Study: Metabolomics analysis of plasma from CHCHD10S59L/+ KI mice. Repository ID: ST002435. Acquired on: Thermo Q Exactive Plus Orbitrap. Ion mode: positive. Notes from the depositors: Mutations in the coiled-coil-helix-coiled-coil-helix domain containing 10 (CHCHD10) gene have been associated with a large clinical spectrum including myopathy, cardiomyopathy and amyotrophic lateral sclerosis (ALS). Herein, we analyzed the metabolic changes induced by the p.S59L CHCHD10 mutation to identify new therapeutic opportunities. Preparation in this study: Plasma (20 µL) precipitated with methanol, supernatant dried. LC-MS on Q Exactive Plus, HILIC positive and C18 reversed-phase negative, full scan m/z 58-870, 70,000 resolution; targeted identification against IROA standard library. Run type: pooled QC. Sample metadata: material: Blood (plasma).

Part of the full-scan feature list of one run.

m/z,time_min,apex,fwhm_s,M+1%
141.066,10.01,4.7e5,6,-
546.333,10.01,3.7e5,4,39
88.076,10.02,1.8e6,13,6
72.082,10.02,8.8e5,7,-
61.041,10.03,5.8e5,2,-
189.124,10.03,4.2e5,9,-
74.097,10.04,8.6e5,7,-
492.310,10.05,3.8e5,4,28
550.315,10.05,3.8e5,6,-
70.066,10.05,5.1e5,12,-
540.367,10.06,2.6e6,3,33
83.061,10.06,1.4e6,21,-
709.450,10.06,3.7e5,3,-
114.067,10.06,9.1e5,10,-
416.112,10.06,4.1e5,4,19
544.341,10.07,1.5e6,1,24
303.885,10.07,1.5e6,2,-
498.347,10.07,1.3e6,1,-
160.134,10.07,1.2e6,1,-
325.249,10.07,1.1e6,1,19
296.259,10.07,8.5e5,1,23
210.161,10.07,7.7e5,2,-
282.280,10.07,7.4e5,2,-
758.573,10.07,6.0e5,2,-
139.988,10.07,5.9e5,1,-
128.951,10.07,5.2e5,2,-
337.261,10.07,4.9e5,2,-
240.171,10.07,4.9e5,1,-
375.211,10.07,4.8e5,1,-
171.077,10.07,4.7e5,2,-
143.082,10.07,4.4e5,3,-
111.056,10.07,4.3e5,4,-
125.071,10.07,4.1e5,1,-
153.066,10.07,3.9e5,2,-
280.264,10.07,3.7e5,1,-
113.964,10.07,3.7e5,2,-
232.155,10.07,3.6e5,2,-
137.071,10.07,3.4e5,2,-
122.097,10.08,2.0e6,29,-
535.323,10.08,1.0e6,6,-
